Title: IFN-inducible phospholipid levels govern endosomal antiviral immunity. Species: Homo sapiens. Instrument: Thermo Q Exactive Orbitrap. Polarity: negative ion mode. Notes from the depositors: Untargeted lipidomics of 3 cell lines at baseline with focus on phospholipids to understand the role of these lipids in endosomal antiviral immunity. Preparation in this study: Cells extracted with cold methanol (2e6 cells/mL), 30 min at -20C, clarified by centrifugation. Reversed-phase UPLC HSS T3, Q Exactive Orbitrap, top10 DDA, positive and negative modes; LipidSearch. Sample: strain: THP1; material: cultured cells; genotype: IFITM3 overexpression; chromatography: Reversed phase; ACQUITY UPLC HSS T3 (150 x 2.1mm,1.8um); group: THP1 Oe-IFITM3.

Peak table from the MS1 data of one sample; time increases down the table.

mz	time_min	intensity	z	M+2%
453.9539	3.76	4.1e3	-	-
249.1504	3.77	6.9e3	-	-
215.0518	3.77	6.2e3	-	-
210.0669	3.77	4.4e3	-	-
203.9049	3.77	4.1e3	-	-
293.2500	3.78	5.2e3	-	-
1365.9782	3.79	4.5e3	-	-
236.9192	3.79	4.5e3	-	-
305.0245	3.80	4.6e3	-	-
342.8933	3.80	4.1e3	-	-
541.2891	3.81	5.1e3	-	-
237.1175	3.82	2.5e4	1	-
152.0349	3.84	7.6e3	-	-
163.0398	3.84	6.5e3	-	-
256.2009	3.84	4.1e3	-	-
255.0889	3.85	1.5e4	-	-
511.1852	3.86	1.1e4	1	-
297.0485	3.87	1.3e4	-	-
371.9501	3.87	5.0e3	-	-
398.9836	3.87	4.4e3	-	-
255.5905	3.88	4.9e3	-	-
417.1573	3.88	4.3e3	-	-
209.1187	3.89	5.7e3	-	-
255.2476	3.89	5.6e3	-	-
232.8700	3.91	4.7e3	-	-
365.9331	3.91	4.3e3	-	-
216.8802	3.93	4.1e3	-	-
257.9258	3.95	4.9e3	-	-
204.9407	3.95	4.4e3	-	-
187.8888	3.96	4.4e3	-	-
188.8879	3.97	4.3e3	-	-
269.1771	3.97	7.9e3	-	-
224.1412	3.97	4.1e3	-	-
385.9658	3.98	4.2e3	-	-
277.1457	3.99	5.8e3	-	-
268.2375	3.99	4.1e3	-	-
541.2890	4.00	8.6e3	-	-
437.2691	4.00	4.5e3	-	-
192.1031	4.01	5.6e3	-	-
356.9090	4.01	4.2e3	-	-
370.9523	4.02	4.7e3	-	-
269.1325	4.03	2.0e4	-	-
193.0871	4.03	2.0e4	-	-
298.2482	4.03	4.8e3	-	-
186.1217	4.03	4.2e3	-	-
392.9783	4.04	6.1e3	-	-
269.8622	4.04	4.1e3	-	-
293.1442	4.05	5.7e3	-	-
195.1028	4.05	4.9e3	-	-
153.0553	4.05	4.6e3	-	-
418.9754	4.05	2.1e4	-	-
150.0668	4.05	2.0e4	-	-
265.1821	4.05	1.7e4	-	-
204.9407	4.05	4.4e3	-	-
462.9655	4.06	1.4e4	-	-
180.0779	4.06	4.3e3	-	-
282.2088	4.07	8.8e4	-	-
267.1978	4.07	2.0e4	-	-
297.0484	4.07	1.4e4	-	-
258.1545	4.07	5.6e3	-	-
197.1298	4.07	4.2e3	-	-
379.9490	4.08	4.3e3	-	-
789.5512	4.08	4.3e3	-	-
283.1928	4.09	4.3e4	-	-
262.0968	4.09	6.8e3	-	-
237.1503	4.11	7.9e3	-	-
327.2192	4.11	4.6e3	-	-
217.8544	4.11	4.5e3	-	-
211.1456	4.11	4.2e3	-	-
445.1888	4.12	2.8e4	1	-
249.1503	4.12	2.7e4	-	-
431.1729	4.12	1.1e4	-	-
325.3127	4.12	4.2e3	-	-
223.1345	4.13	3.0e4	-	-
214.1534	4.13	5.6e3	-	-
525.2006	4.13	4.3e3	-	-
195.1392	4.15	1.0e4	-	-
191.1078	4.16	3.6e4	-	-
277.1821	4.16	1.2e4	-	-
150.0668	4.17	2.0e4	-	-
311.2244	4.17	9.7e3	-	-
236.1049	4.17	4.6e3	-	-
270.2087	4.18	1.5e4	-	-
207.1142	4.19	4.7e3	-	-
237.9748	4.19	4.2e3	-	-
253.1819	4.20	1.1e4	-	-
284.1961	4.20	9.2e3	-	-
299.0075	4.20	4.8e3	-	-
1165.9902	4.20	4.2e3	-	-
283.2121	4.22	1.7e4	-	-
359.0856	4.22	8.5e3	-	-
447.1680	4.22	7.3e3	-	-
297.0485	4.22	5.4e3	-	-
461.1841	4.23	1.4e4	1	-
202.9399	4.23	4.5e3	-	-
224.0280	4.26	5.7e4	1	-
247.0334	4.26	4.3e4	-	-
240.0593	4.26	2.7e4	-	-
241.0573	4.26	1.9e4	-	-
524.3015	4.26	4.4e3	-	-
